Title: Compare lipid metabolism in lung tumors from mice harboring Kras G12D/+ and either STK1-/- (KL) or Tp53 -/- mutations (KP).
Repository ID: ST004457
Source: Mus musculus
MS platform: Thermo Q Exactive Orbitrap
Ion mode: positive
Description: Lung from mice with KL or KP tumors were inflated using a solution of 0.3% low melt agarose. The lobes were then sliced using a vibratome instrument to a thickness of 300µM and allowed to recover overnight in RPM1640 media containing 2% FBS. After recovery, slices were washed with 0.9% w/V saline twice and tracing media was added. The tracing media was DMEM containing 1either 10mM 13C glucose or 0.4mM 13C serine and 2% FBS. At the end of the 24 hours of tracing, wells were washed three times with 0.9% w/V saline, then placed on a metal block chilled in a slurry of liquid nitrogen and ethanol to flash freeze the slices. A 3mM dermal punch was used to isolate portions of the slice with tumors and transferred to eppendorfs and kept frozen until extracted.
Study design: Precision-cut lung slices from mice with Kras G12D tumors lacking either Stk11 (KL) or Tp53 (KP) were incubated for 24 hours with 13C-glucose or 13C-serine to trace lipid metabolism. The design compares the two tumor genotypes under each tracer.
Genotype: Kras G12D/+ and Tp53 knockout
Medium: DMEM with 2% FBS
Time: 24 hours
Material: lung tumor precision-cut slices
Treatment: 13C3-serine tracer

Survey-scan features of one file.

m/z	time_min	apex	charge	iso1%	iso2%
844.686	16.70	7.0e5	-	-	-
991.706	16.70	7.0e5	-	-	-
914.817	16.71	2.4e6	-	-	-
696.650	16.71	1.7e6	1	46	-
1010.792	16.71	7.6e5	-	-	-
593.587	16.72	1.1e6	-	-	-
840.767	16.72	8.2e5	-	-	-
784.645	16.73	2.0e6	1	64	16
628.624	16.73	1.1e6	1	55	-
955.795	16.74	5.0e6	1	39	-
661.613	16.74	1.4e6	1	45	-
1008.896	16.75	1.1e6	-	-	-
638.587	16.75	7.2e5	-	-	-
681.695	16.76	6.3e6	-	-	-
710.630	16.76	2.1e6	1	51	-
915.820	16.76	1.5e6	-	-	-
1029.867	16.76	8.3e5	-	-	-
858.746	16.76	6.7e5	-	-	-
932.807	16.77	7.9e6	1	72	-
954.791	16.77	7.7e6	-	-	-
682.698	16.77	7.0e6	1	37	9
841.802	16.77	4.4e6	1	55	18
863.692	16.77	4.1e6	1	66	21
1005.859	16.77	1.9e6	-	-	-
885.673	16.77	1.1e6	-	-	-
1499.061	16.77	8.7e5	1	40	-
1026.850	16.77	8.6e5	1	74	-
1048.834	16.77	7.5e5	1	82	38
984.869	16.77	7.2e5	-	-	-
938.818	16.78	2.3e6	-	-	-
932.764	16.78	1.0e6	1	28	-
959.746	16.78	8.7e5	1	80	-
937.762	16.79	7.9e5	-	-	-
627.535	16.80	1.7e6	1	48	-
1502.010	16.80	1.0e6	-	-	-
943.837	16.80	6.8e5	-	-	-
990.702	16.81	1.5e6	-	-	-
647.574	16.81	1.1e6	-	-	-
930.757	16.82	4.7e6	1	53	-
939.821	16.82	1.6e6	-	-	-
882.783	16.82	1.4e6	-	-	-
725.694	16.82	1.1e6	-	-	-
1009.899	16.82	8.1e5	-	-	-
1497.054	16.83	1.9e6	1	99	-
1480.028	16.83	1.7e6	1	94	43
885.732	16.83	9.0e5	1	68	-
1503.013	16.83	8.7e5	-	-	-
535.509	16.83	7.3e5	1	50	-
1018.786	16.83	4.1e6	1	81	35
981.859	16.83	4.0e6	1	55	-
880.775	16.84	7.9e6	1	57	-
941.828	16.84	2.7e6	1	60	-
901.718	16.84	1.6e6	-	-	-
831.763	16.84	1.4e6	1	31	-
838.804	16.84	9.2e5	1	43	-
864.768	16.84	9.1e5	1	68	-
983.863	16.87	1.4e6	-	-	-
989.699	16.88	2.0e6	-	-	-
561.524	16.88	1.4e6	-	-	-
726.698	16.88	7.3e5	-	-	-
936.776	16.88	6.7e5	-	-	-
899.711	16.89	7.5e6	1	60	-
973.726	16.89	7.5e6	1	70	25
830.760	16.89	2.4e6	-	-	-
915.684	16.89	1.8e6	-	-	-
839.746	16.89	1.0e6	-	-	-
656.619	16.89	7.2e5	1	35	-
692.692	16.90	1.3e6	1	57	20
522.525	16.90	9.6e5	1	52	-
905.802	16.91	9.4e5	-	-	-
896.720	16.92	2.4e6	1	28	-
674.681	16.92	9.6e5	1	65	-
837.801	16.93	1.9e6	-	-	-
897.765	16.94	4.9e6	-	-	-
916.687	16.94	1.2e6	-	-	-
647.504	16.94	9.7e5	-	-	-
817.765	16.94	6.6e5	-	-	-
578.523	16.95	9.2e5	-	-	-
972.782	16.95	7.9e5	-	-	-
916.807	16.96	1.3e6	1	73	-
856.740	16.97	3.2e6	1	51	-
895.717	16.97	2.9e6	-	-	-
939.684	16.98	9.9e5	-	-	-
573.488	16.98	7.2e5	1	59	-
838.777	16.99	1.4e6	-	-	-
760.645	17.00	2.0e6	1	63	13
904.797	17.00	1.7e6	-	-	-
887.790	17.00	1.4e6	-	-	-
881.747	17.01	2.9e6	-	-	-
720.656	17.01	1.1e6	-	-	-
836.771	17.02	7.4e6	-	-	-
810.661	17.03	6.7e5	-	-	-
718.650	17.03	7.7e6	-	-	-
687.629	17.03	7.7e5	1	49	-
837.774	17.04	4.2e6	-	-	-
723.670	17.04	8.8e5	-	-	-
722.666	17.07	1.7e6	-	-	-
905.780	17.08	5.7e6	1	35	-
832.739	17.08	5.7e6	-	-	-
719.653	17.08	3.8e6	-	-	-
577.519	17.08	2.2e6	-	-	-
886.786	17.08	2.0e6	-	-	-
549.488	17.08	1.2e6	1	56	-
840.767	17.08	9.3e5	1	65	-
1431.016	17.08	8.7e5	1	53	-
909.732	17.09	8.6e5	1	72	-
1451.994	17.09	6.6e5	1	99	57
882.789	17.10	8.0e5	1	61	-
736.645	17.10	5.8e6	1	49	14
1447.038	17.10	1.2e6	1	70	-
908.760	17.10	9.0e5	-	-	-
797.733	17.11	3.1e6	1	35	-
1430.012	17.11	1.1e6	-	-	-
961.899	17.11	7.2e5	-	-	-
912.795	17.12	9.1e5	-	-	-
688.603	17.13	4.2e6	1	54	17
660.614	17.13	8.6e5	-	-	-
801.686	17.13	7.1e5	-	-	-
980.776	17.14	8.0e5	-	-	-
874.655	17.15	6.7e5	-	-	-
799.679	17.16	4.1e6	-	-	-
960.896	17.16	7.9e5	-	-	-
824.734	17.16	6.6e5	-	-	-
976.824	17.17	3.3e6	-	-	-
1025.837	17.17	1.5e6	-	-	-
910.786	17.19	4.0e6	-	-	-
818.724	17.20	4.1e6	1	52	-
873.764	17.20	4.0e6	-	-	-
876.714	17.20	3.4e6	-	-	-
889.669	17.20	2.6e6	1	58	-
800.682	17.20	2.1e6	-	-	-
1024.833	17.20	1.7e6	-	-	-
979.774	17.20	1.2e6	-	-	-
746.666	17.20	1.2e6	1	49	-
598.577	17.20	1.1e6	-	-	-
997.794	17.20	9.7e5	-	-	-
1647.449	17.20	9.6e5	-	-	-
523.472	17.21	1.4e6	-	-	-
854.761	17.21	6.9e5	-	-	-
898.750	17.22	8.1e5	-	-	-
815.653	17.23	8.1e5	-	-	-
986.792	17.24	1.5e6	-	-	-
888.767	17.24	1.1e6	-	-	-
892.689	17.24	9.6e5	-	-	-
900.764	17.24	6.9e5	-	-	-
875.711	17.25	5.7e6	-	-	-
877.716	17.25	1.2e6	-	-	-
965.699	17.26	3.7e6	1	82	-
911.789	17.26	2.6e6	-	-	-
987.796	17.26	1.3e6	-	-	-
952.736	17.26	1.0e6	-	-	-
891.685	17.27	1.4e6	-	-	-
834.747	17.27	1.2e6	-	-	-
838.750	17.27	1.1e6	-	-	-
998.818	17.28	4.1e6	-	-	-
967.706	17.29	1.1e6	-	-	-
974.783	17.30	1.3e6	1	75	-
1000.829	17.30	1.2e6	-	-	-
901.717	17.30	1.0e6	-	-	-
906.755	17.33	5.2e6	-	-	-
833.743	17.33	3.4e6	-	-	-
518.369	17.33	8.1e5	-	-	-
915.859	17.33	7.2e5	-	-	-
999.821	17.34	3.1e6	-	-	-
936.829	17.34	2.1e6	1	92	-
1648.449	17.34	1.3e6	1	90	73
1006.861	17.34	1.2e6	1	61	-
902.782	17.34	1.0e6	-	-	-
895.833	17.34	9.4e5	-	-	-
983.805	17.34	7.1e5	-	-	-
908.776	17.34	7.0e5	-	-	-
1002.849	17.36	4.6e6	1	74	38
898.769	17.36	1.7e6	-	-	-
806.760	17.36	1.1e6	-	-	-
914.857	17.36	7.3e5	-	-	-
978.849	17.37	7.0e6	-	-	-
935.826	17.37	5.5e6	-	-	-
887.817	17.37	4.6e6	1	49	-
929.758	17.37	3.9e6	-	-	-
996.792	17.37	3.1e6	-	-	-
907.756	17.37	2.9e6	-	-	-
901.781	17.37	2.2e6	-	-	-
867.781	17.37	1.9e6	-	-	-
722.666	17.37	1.6e6	1	57	19
856.740	17.37	1.6e6	-	-	-
687.629	17.37	6.6e5	-	-	-
884.843	17.37	9.7e5	-	-	-
957.771	17.37	7.7e5	-	-	-
939.778	17.40	1.0e6	1	59	-
934.823	17.41	7.7e6	-	-	-
886.814	17.41	5.0e6	-	-	-
956.770	17.41	1.8e6	-	-	-
999.741	17.41	1.4e6	-	-	-
836.677	17.41	1.3e6	1	63	-
857.744	17.41	8.4e5	-	-	-
885.847	17.41	6.7e5	-	-	-
889.824	17.42	1.1e6	-	-	-
916.865	17.42	6.5e5	-	-	-
1425.393	17.43	1.8e6	1	124	91
1429.390	17.43	7.5e5	-	-	-
